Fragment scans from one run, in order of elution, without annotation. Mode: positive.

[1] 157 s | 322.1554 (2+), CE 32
peak_mz	int (%)
70.065	24
72.081	36
84.044	76
102.055	58
112.087	21
130.050	30
148.061	19
157.109	19
183.113	100
211.108	13
367.209	30
397.183	25
468.257	18
496.252	25

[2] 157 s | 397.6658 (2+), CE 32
peak_mz	int (%)
60.056	9
70.065	88
98.060	17
112.087	37
115.087	7
140.082	31
157.109	100
241.083	6
268.140	22
338.135	20
362.146	20
379.173	36
380.162	16
397.665	7

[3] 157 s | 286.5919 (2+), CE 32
peak_mz	int (%)
60.056	18
70.065	100
84.045	27
102.055	22
106.050	26
112.087	55
129.101	14
140.082	22
157.109	75
227.102	33
234.586	21
268.142	21
269.126	14
286.591	41

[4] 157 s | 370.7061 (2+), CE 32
peak_mz	int (%)
84.081	13
86.096	35
87.056	14
110.071	100
129.103	23
132.101	7
155.093	24
249.098	11
266.125	22
305.159	11
314.165	13
348.196	12
362.192	12
370.706	99

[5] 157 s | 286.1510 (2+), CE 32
peak_mz	int (%)
60.056	6
70.065	39
84.044	8
102.055	7
106.050	7
112.087	21
140.082	8
157.109	32
227.103	14
234.071	7
234.586	8
268.141	10
269.127	6
286.151	100

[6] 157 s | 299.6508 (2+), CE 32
peak_mz	int (%)
84.045	96
102.055	46
110.071	95
130.050	100
147.077	25
178.134	18
199.072	24
223.155	46
251.150	48
281.051	76
282.052	22
282.133	21
283.046	18
434.217	19

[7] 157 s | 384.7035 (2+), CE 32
peak_mz	int (%)
84.045	12
84.081	13
86.097	20
101.071	6
110.071	100
129.102	21
130.050	29
147.077	36
155.093	15
249.098	7
266.126	10
302.663	6
367.186	6
384.704	86

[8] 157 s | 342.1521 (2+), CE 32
peak_mz	int (%)
70.066	16
72.081	13
112.087	15
115.086	11
183.113	29
201.124	22
239.151	11
241.129	12
342.152	65
385.219	10
416.177	12
532.278	23
661.315	100
662.315	28

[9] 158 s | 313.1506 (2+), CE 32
peak_mz	int (%)
70.065	20
72.081	35
84.044	44
102.055	12
112.087	14
130.050	14
157.109	23
183.113	100
211.108	8
299.062	9
367.209	16
369.187	10
397.183	36
415.195	16

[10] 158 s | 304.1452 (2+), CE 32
peak_mz	int (%)
60.056	13
70.065	66
72.081	38
84.044	39
112.087	23
140.082	12
157.109	33
175.119	33
183.113	100
241.082	10
245.112	11
287.135	32
379.172	10
397.183	53

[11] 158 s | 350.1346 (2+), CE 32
peak_mz	int (%)
84.044	84
110.072	100
203.574	40
212.087	55
212.582	27
221.093	91
221.589	31
276.608	54
285.614	45
332.124	24
341.129	51
341.627	26
350.133	94
423.174	24

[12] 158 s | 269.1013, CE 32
peak_mz	int (%)
60.045	4
136.061	93
137.065	100
165.055	5
182.081	12
223.108	5

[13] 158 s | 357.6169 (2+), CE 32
peak_mz	int (%)
70.065	25
84.044	86
102.055	69
110.072	26
185.105	25
261.592	40
275.589	42
284.595	57
288.105	24
296.608	24
297.109	100
297.609	35
306.115	68
421.129	24

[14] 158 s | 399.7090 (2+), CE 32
peak_mz	int (%)
84.044	16
84.081	16
102.055	8
110.071	100
129.102	32
130.050	23
147.077	23
167.093	7
195.086	27
216.134	11
258.103	5
290.161	10
308.172	6
399.709	84

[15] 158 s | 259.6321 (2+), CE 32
peak_mz	int (%)
70.065	22
72.081	34
84.044	15
85.029	38
88.040	34
127.087	34
130.049	19
148.061	16
152.071	19
187.108	90
286.150	30
287.135	15
304.161	100
403.225	15

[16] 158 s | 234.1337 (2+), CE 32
peak_mz	int (%)
70.065	11
84.045	19
102.055	13
112.087	8
114.055	9
124.112	9
145.049	6
152.107	42
170.118	56
188.128	36
198.113	100
216.123	22
234.132	12
367.207	12

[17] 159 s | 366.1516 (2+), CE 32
peak_mz	int (%)
70.029	23
70.065	100
88.039	55
116.071	78
138.054	12
185.056	23
231.061	9
255.107	11
309.113	10
386.212	13
387.161	13
501.238	25
502.195	13
616.241	13

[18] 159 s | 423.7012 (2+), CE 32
peak_mz	int (%)
72.081	28
84.044	34
84.081	36
87.055	28
102.055	39
129.102	87
141.066	71
159.077	100
187.071	68
239.150	25
240.134	35
262.140	46
373.171	27
660.333	26

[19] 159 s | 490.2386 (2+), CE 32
peak_mz	int (%)
72.081	37
74.060	59
84.044	67
84.081	51
101.071	44
106.050	63
119.082	78
129.102	53
175.071	41
193.082	100
230.114	64
481.235	29
490.245	65
750.363	32

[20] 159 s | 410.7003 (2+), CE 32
peak_mz	int (%)
72.081	9
84.045	12
84.081	6
88.039	6
110.071	100
129.101	5
130.050	7
138.067	5
173.093	7
195.088	6
209.141	9
237.134	6
410.700	72
683.328	6

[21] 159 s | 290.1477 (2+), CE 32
peak_mz	int (%)
70.065	34
72.080	44
84.044	100
84.081	14
102.055	14
110.071	30
130.050	22
157.109	20
183.113	73
187.109	14
218.868	17
351.174	15
367.211	16
369.188	43

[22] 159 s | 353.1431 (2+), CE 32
peak_mz	int (%)
84.044	100
84.081	28
85.048	20
88.039	18
110.071	77
111.076	22
129.104	18
136.038	13
181.062	20
340.823	15
346.833	20
406.215	17
406.715	31
580.904	13

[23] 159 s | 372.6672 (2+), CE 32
peak_mz	int (%)
70.065	43
83.060	13
84.045	46
84.081	35
88.039	11
102.055	12
110.072	26
112.087	10
116.071	26
120.081	11
129.103	100
154.050	14
239.149	21
240.136	44

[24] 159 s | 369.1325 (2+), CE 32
peak_mz	int (%)
70.066	30
84.044	100
84.081	39
110.072	49
112.088	20
129.103	26
181.061	24
197.102	19
216.141	41
288.115	24
293.033	17
324.078	19
335.114	19
431.273	48

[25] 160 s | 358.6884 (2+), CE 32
peak_mz	int (%)
70.065	31
84.045	100
84.081	27
102.056	51
110.072	38
112.087	21
129.103	22
159.078	29
172.072	22
275.591	20
284.594	22
336.674	51
340.163	25
358.689	21

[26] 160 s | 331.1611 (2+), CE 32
peak_mz	int (%)
72.081	31
84.044	74
102.056	50
130.050	26
148.062	24
157.109	21
183.113	100
201.127	18
290.149	17
304.147	18
367.208	34
397.184	27
468.259	18
496.254	39

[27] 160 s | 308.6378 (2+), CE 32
peak_mz	int (%)
70.029	33
70.065	100
74.024	10
88.039	7
112.087	8
116.071	66
251.599	24
255.109	11
272.136	11
300.128	7
386.203	10
387.160	31
501.215	26
502.194	26

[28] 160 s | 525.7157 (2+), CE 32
peak_mz	int (%)
84.044	27
84.081	19
101.071	23
110.071	100
129.102	26
227.066	16
284.669	23
404.707	16
431.272	41
481.726	25
503.223	43
503.722	22
517.245	21
568.329	27

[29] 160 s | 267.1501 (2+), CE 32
peak_mz	int (%)
84.045	14
84.080	8
86.096	8
106.049	10
129.102	40
136.062	100
183.112	10
226.118	12
242.423	11
244.128	22
248.990	7
285.013	8
357.214	11
462.256	12

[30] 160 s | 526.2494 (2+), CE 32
peak_mz	int (%)
84.044	9
84.081	6
101.071	8
110.072	27
129.103	8
227.067	6
284.668	8
404.706	5
431.273	12
481.728	5
490.731	5
503.723	5
526.250	100
568.334	8

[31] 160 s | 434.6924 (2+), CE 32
peak_mz	int (%)
84.045	12
84.081	12
102.055	12
124.040	8
129.103	18
134.045	5
141.066	26
159.076	28
187.071	15
426.178	8
434.692	100
549.276	6
682.317	6
683.300	6

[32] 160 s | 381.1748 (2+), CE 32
peak_mz	int (%)
60.045	37
70.065	39
84.045	38
110.072	59
141.066	45
175.119	71
183.077	41
200.103	48
228.098	61
304.162	76
357.657	41
372.662	100
381.176	68
534.251	64

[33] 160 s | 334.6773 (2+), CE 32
peak_mz	int (%)
72.081	7
84.045	14
86.096	8
110.071	100
156.077	65
255.109	20
272.136	15
277.163	10
312.169	9
326.165	9
334.678	73
485.288	7
513.278	15
514.280	9

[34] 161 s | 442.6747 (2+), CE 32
peak_mz	int (%)
84.044	19
84.081	30
141.066	26
159.077	28
226.102	33
283.617	43
292.621	27
350.135	55
376.157	47
376.648	63
385.160	21
385.654	37
434.162	28
442.675	100

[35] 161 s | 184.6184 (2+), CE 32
peak_mz	int (%)
55.054	11
72.081	80
73.084	2
86.097	7
110.071	26
144.998	4
148.040	2
156.077	100
157.080	5
166.050	11
170.997	3
223.155	2
251.150	10
269.161	14

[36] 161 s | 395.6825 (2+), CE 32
peak_mz	int (%)
72.081	62
84.045	46
84.081	29
102.055	22
129.102	100
181.061	20
227.066	18
239.150	20
240.134	31
262.140	37
337.150	30
355.161	43
373.173	41
390.198	18

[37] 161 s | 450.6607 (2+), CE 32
peak_mz	int (%)
84.045	44
84.081	73
102.055	54
124.040	30
129.102	52
141.066	80
143.058	20
159.077	100
187.072	82
262.140	19
358.118	40
384.633	45
399.148	19
442.146	49

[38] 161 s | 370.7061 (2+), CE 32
peak_mz	int (%)
84.081	14
86.096	37
87.055	16
110.071	100
129.102	26
155.093	17
249.097	13
266.125	21
296.646	9
305.152	8
305.653	9
314.167	18
362.193	14
370.706	86

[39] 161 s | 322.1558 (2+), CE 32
peak_mz	int (%)
70.029	24
72.081	100
84.045	32
84.081	19
88.039	22
102.055	18
110.071	35
129.102	58
159.076	26
183.112	33
226.118	43
240.135	17
373.169	25
500.724	14

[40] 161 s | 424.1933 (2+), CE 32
peak_mz	int (%)
72.081	35
84.045	28
84.081	18
102.055	36
124.039	21
129.102	54
141.066	71
159.076	100
187.071	59
239.151	14
240.134	21
262.140	26
373.172	15
661.315	31

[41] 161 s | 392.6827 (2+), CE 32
peak_mz	int (%)
72.081	9
110.071	70
112.087	4
156.077	45
187.108	18
239.151	7
241.130	6
335.169	32
335.670	8
369.680	6
392.683	100
486.269	4
601.296	4
629.293	5

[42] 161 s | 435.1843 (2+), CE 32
peak_mz	int (%)
84.045	11
84.081	10
102.055	18
124.040	10
129.102	18
141.066	36
159.077	39
187.072	19
324.078	14
342.153	12
435.183	100
550.261	9
568.267	9
683.302	18

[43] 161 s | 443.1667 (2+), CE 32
peak_mz	int (%)
102.055	10
141.066	14
159.076	15
187.071	9
226.103	14
283.615	16
284.110	11
292.621	12
350.135	22
376.649	21
377.145	10
385.653	14
434.163	10
443.167	100

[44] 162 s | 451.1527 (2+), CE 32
peak_mz	int (%)
84.044	24
84.081	34
102.055	29
124.039	18
129.102	29
141.066	47
159.076	60
187.071	47
358.119	23
384.635	36
393.639	15
442.149	34
442.649	18
451.153	100

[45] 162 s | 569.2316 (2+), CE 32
peak_mz	int (%)
110.071	100
138.066	5
164.119	13
209.140	35
237.135	22
253.092	7
452.680	10
516.712	13
517.211	5
560.231	5
560.725	6
569.232	70
652.269	5
901.335	8

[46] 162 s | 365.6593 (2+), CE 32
peak_mz	int (%)
70.029	44
70.065	100
87.055	15
88.039	14
115.050	10
116.071	82
157.061	10
185.056	18
230.076	10
386.217	11
501.235	25
598.227	10
615.266	12
616.245	14

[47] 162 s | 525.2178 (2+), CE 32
peak_mz	int (%)
84.081	15
110.072	45
129.102	19
159.077	21
167.093	7
195.087	12
270.109	7
276.155	8
429.696	12
494.214	11
494.718	8
503.223	100
503.724	47
525.217	15

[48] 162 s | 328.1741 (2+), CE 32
peak_mz	int (%)
84.044	33
84.081	17
86.097	6
102.055	14
110.071	49
129.102	39
156.077	67
190.620	6
195.076	6
269.160	10
296.167	6
310.658	5
319.169	100
319.671	29

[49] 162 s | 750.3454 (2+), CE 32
peak_mz	int (%)
110.072	10
129.103	4
215.103	4
253.090	3
493.245	4
605.338	3
643.305	8
643.795	3
733.392	4
741.330	4
741.828	5
750.349	100
848.402	4
985.474	4

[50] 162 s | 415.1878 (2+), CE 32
peak_mz	int (%)
72.081	38
84.044	42
84.081	44
102.055	22
129.102	100
141.066	30
159.077	36
187.071	20
240.134	32
262.140	30
373.172	23
406.176	23
406.676	26
415.187	43

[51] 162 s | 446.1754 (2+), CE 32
peak_mz	int (%)
84.045	11
84.081	13
110.071	10
129.103	8
324.080	15
324.165	9
410.128	8
419.134	16
435.234	17
436.176	8
446.175	100
568.271	20
683.295	7
869.372	14

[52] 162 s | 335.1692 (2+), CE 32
peak_mz	int (%)
72.081	24
110.071	72
156.077	42
239.151	18
241.129	6
256.177	6
312.167	14
312.668	4
326.165	5
335.170	100
357.225	5
385.221	6
486.266	11
514.262	11

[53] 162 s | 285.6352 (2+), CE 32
peak_mz	int (%)
60.056	11
70.065	21
84.045	7
110.071	100
112.087	9
156.077	51
241.129	12
249.099	7
262.632	12
267.109	8
277.124	6
285.635	89
387.199	20
415.193	15

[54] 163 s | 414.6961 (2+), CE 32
peak_mz	int (%)
72.081	34
84.045	52
84.081	51
110.071	33
129.102	100
156.077	35
226.104	27
240.135	27
262.141	32
348.137	29
350.135	32
405.651	68
406.170	35
406.671	26

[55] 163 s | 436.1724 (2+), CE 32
peak_mz	int (%)
84.044	39
84.081	29
102.055	56
124.040	30
129.102	61
141.066	100
159.076	96
187.072	51
324.081	33
342.654	29
418.161	25
427.170	28
551.263	24
684.300	46

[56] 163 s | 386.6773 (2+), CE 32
peak_mz	int (%)
72.081	68
84.044	33
84.081	32
129.102	100
134.045	18
181.061	16
239.150	19
240.135	33
258.146	22
262.139	34
337.151	29
355.161	53
372.188	20
373.173	44

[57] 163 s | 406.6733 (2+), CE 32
peak_mz	int (%)
72.081	26
84.044	37
84.081	25
102.055	34
129.102	55
239.149	12
240.135	16
262.142	12
267.057	15
355.160	24
373.174	12
397.668	93
398.167	33
406.674	100

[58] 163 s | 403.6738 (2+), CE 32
peak_mz	int (%)
110.071	17
156.078	8
178.059	4
187.109	9
239.149	4
335.144	20
335.646	5
346.163	14
395.161	4
403.674	100
532.270	5
647.298	10
669.319	4
784.358	6

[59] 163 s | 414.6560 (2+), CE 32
peak_mz	int (%)
72.081	29
84.044	47
84.081	42
110.071	29
129.102	81
156.077	27
226.102	37
283.616	32
292.621	34
348.138	33
350.134	31
405.651	100
406.160	45
414.658	69

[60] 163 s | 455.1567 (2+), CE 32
peak_mz	int (%)
84.044	18
84.081	38
110.071	30
129.102	26
159.077	16
410.130	36
410.626	18
418.639	16
419.136	100
419.636	36
428.139	61
428.640	29
437.143	32
446.144	18

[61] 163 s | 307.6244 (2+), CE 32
peak_mz	int (%)
69.070	10
86.096	100
87.099	3
110.071	45
156.077	5
253.093	9
271.103	19
307.623	3
340.124	4
368.120	9
386.127	6
483.149	4
501.159	25
502.158	6

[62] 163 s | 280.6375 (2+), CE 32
peak_mz	int (%)
56.050	7
70.065	8
84.044	46
102.055	7
112.087	6
116.071	5
175.119	15
265.021	8
267.000	6
280.637	12
283.029	16
299.061	100
304.162	16
433.203	23

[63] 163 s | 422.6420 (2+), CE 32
peak_mz	int (%)
70.029	35
84.044	46
84.081	62
102.054	32
129.102	40
335.113	26
347.120	24
358.123	24
362.123	25
404.631	56
405.127	37
413.638	100
414.137	32
422.637	31

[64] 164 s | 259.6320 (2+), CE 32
peak_mz	int (%)
70.065	26
72.081	29
84.081	25
85.028	77
88.039	29
99.044	20
146.027	100
164.900	28
183.913	21
187.108	65
202.913	22
213.070	30
227.940	19
304.161	70

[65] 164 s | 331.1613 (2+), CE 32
peak_mz	int (%)
70.029	40
72.081	95
84.044	83
102.055	69
129.102	93
130.050	28
183.113	100
226.119	37
239.150	31
240.134	28
367.207	37
373.174	35
397.185	29
496.250	38

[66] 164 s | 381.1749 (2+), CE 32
peak_mz	int (%)
60.045	10
70.065	9
72.081	14
84.081	12
88.039	18
110.071	100
129.103	16
209.140	17
234.086	11
237.135	9
262.080	16
280.088	16
372.664	9
377.171	12

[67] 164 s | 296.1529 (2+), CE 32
peak_mz	int (%)
60.045	27
84.045	55
84.081	21
86.096	45
88.039	8
102.055	15
106.050	100
129.102	88
226.119	19
244.131	12
337.151	9
355.162	21
440.252	13
468.245	26

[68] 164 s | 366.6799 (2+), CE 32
peak_mz	int (%)
72.081	34
84.045	32
84.081	17
102.055	40
124.039	21
129.102	37
141.066	72
147.113	20
159.077	100
187.071	45
257.161	17
258.145	28
546.286	52
547.298	14

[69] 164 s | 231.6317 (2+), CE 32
peak_mz	int (%)
60.045	24
70.029	56
74.024	12
84.081	27
86.096	37
88.039	7
106.050	49
129.102	100
165.113	7
198.124	12
226.118	17
244.129	16
260.197	8
347.228	27

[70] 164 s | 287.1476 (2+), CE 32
peak_mz	int (%)
60.045	32
84.044	48
84.081	24
86.096	49
88.040	10
106.050	100
129.102	95
226.120	18
244.130	12
337.149	12
355.161	22
440.250	15
450.236	7
468.244	23

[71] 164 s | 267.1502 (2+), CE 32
peak_mz	int (%)
84.081	23
86.096	14
106.050	12
129.102	100
198.124	29
219.136	7
226.118	39
244.129	66
260.197	15
339.202	12
347.233	6
357.213	31
462.255	45
463.260	9

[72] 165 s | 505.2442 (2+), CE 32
peak_mz	int (%)
84.045	23
84.081	14
86.097	15
101.071	13
110.071	40
129.102	28
159.078	15
483.250	100
483.752	36
498.593	20
498.921	41
499.251	10
505.242	23
568.326	9

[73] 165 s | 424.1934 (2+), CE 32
peak_mz	int (%)
72.081	30
84.045	19
84.081	17
102.055	30
124.040	20
129.102	59
141.066	74
159.076	100
187.070	68
239.151	16
240.138	19
262.140	31
373.170	18
661.311	36

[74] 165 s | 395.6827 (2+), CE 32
peak_mz	int (%)
72.081	47
84.044	36
84.081	24
102.055	20
129.102	100
181.061	22
227.066	27
239.151	21
240.134	31
262.140	29
337.150	38
355.161	31
373.173	38
390.198	23

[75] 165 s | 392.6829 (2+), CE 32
peak_mz	int (%)
72.081	8
88.040	6
110.071	78
111.075	5
112.086	7
156.077	41
187.109	17
335.172	25
335.672	8
383.673	7
392.684	100
486.281	6
514.269	6
721.809	5

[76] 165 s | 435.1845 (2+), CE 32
peak_mz	int (%)
72.081	100
73.084	23
84.081	15
102.055	13
110.071	52
129.102	23
141.066	29
159.077	36
187.071	14
324.083	12
435.188	94
544.266	25
601.781	50
683.288	15

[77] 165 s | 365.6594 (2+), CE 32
peak_mz	int (%)
70.029	39
70.065	100
74.060	25
84.045	34
85.029	16
87.055	25
88.040	16
110.071	72
116.070	77
138.055	46
156.077	29
168.067	22
185.085	15
501.235	22

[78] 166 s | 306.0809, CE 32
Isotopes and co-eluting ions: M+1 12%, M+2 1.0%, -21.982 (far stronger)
peak_mz	int (%)
174.039	100
306.081	36

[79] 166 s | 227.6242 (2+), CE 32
peak_mz	int (%)
84.045	16
99.055	34
110.072	31
124.039	69
156.077	100
181.060	13
182.117	15
183.912	74
201.923	24
210.598	19
210.991	14
213.923	16
230.000	18
269.161	44

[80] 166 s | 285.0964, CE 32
peak_mz	int (%)
135.030	1
136.033	1
152.057	90
153.059	100

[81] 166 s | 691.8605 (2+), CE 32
peak_mz	int (%)
110.071	8
129.103	13
133.061	5
244.093	4
347.228	7
518.754	6
582.801	4
634.344	3
639.336	5
682.853	4
683.357	3
691.862	100
921.466	2
1036.485	6

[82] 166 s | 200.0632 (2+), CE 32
peak_mz	int (%)
86.097	11
98.097	12
116.055	9
151.556	13
154.160	9
155.559	9
156.050	8
164.563	100
165.065	11
173.568	41
174.070	7
182.084	7
183.912	18
201.923	8

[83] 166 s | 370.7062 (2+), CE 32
peak_mz	int (%)
84.081	20
86.096	32
87.055	11
110.072	100
129.103	31
155.093	16
220.998	27
249.099	13
266.126	18
296.648	13
305.653	11
314.164	14
362.194	13
370.706	73

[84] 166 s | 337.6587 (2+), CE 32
peak_mz	int (%)
72.081	73
84.044	68
84.081	15
99.055	41
102.055	19
110.071	23
127.050	22
129.102	16
182.093	22
210.087	25
220.073	16
226.119	100
238.083	14
319.142	37

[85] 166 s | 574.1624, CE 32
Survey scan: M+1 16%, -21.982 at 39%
peak_mz	int (%)
70.065	3
112.087	2
115.087	3
159.028	16
174.039	93
174.067	2
175.119	3
269.125	3
288.200	2
291.071	10
306.081	100
400.230	4
442.254	7
443.246	3

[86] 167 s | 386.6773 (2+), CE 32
peak_mz	int (%)
72.081	53
84.045	21
84.081	29
129.102	100
134.045	16
227.066	16
239.150	18
240.134	28
262.140	29
337.150	50
355.161	31
372.188	18
373.172	35
390.199	19

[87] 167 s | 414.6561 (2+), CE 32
peak_mz	int (%)
84.044	33
84.081	31
110.072	35
226.103	31
283.614	19
339.133	45
339.627	31
348.138	59
348.636	18
396.647	26
397.141	18
405.651	100
406.150	43
414.656	55

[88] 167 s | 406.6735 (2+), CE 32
peak_mz	int (%)
72.081	16
84.044	24
84.081	15
101.071	11
102.055	23
129.102	34
227.066	14
239.151	11
240.135	14
337.150	10
355.162	13
397.668	69
398.167	24
406.674	100

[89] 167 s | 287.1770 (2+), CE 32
peak_mz	int (%)
70.065	10
84.045	12
86.096	12
102.055	6
112.087	6
175.119	7
221.630	8
222.657	9
230.635	64
231.136	12
248.647	8
278.172	7
278.666	7
287.177	100

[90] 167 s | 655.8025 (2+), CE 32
peak_mz	int (%)
101.071	6
110.072	21
129.102	18
130.086	7
147.113	11
241.083	5
262.140	12
333.178	4
369.141	5
635.241	4
646.802	5
647.294	5
655.803	100
676.368	3

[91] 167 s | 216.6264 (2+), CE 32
peak_mz	int (%)
84.081	32
88.039	24
102.055	23
129.102	30
152.071	22
164.563	39
170.913	29
174.935	27
181.059	42
186.969	56
188.924	25
199.072	25
202.965	100
218.150	36

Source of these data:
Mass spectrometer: Thermo Q Exactive HF-X Orbitrap
Sample: run type: pooled QC; material: Seminal plasma; chromatography: Reversed phase; Acquity UPLC HSS T3 C18 (100 x 2.1mm, 1.8um)
Data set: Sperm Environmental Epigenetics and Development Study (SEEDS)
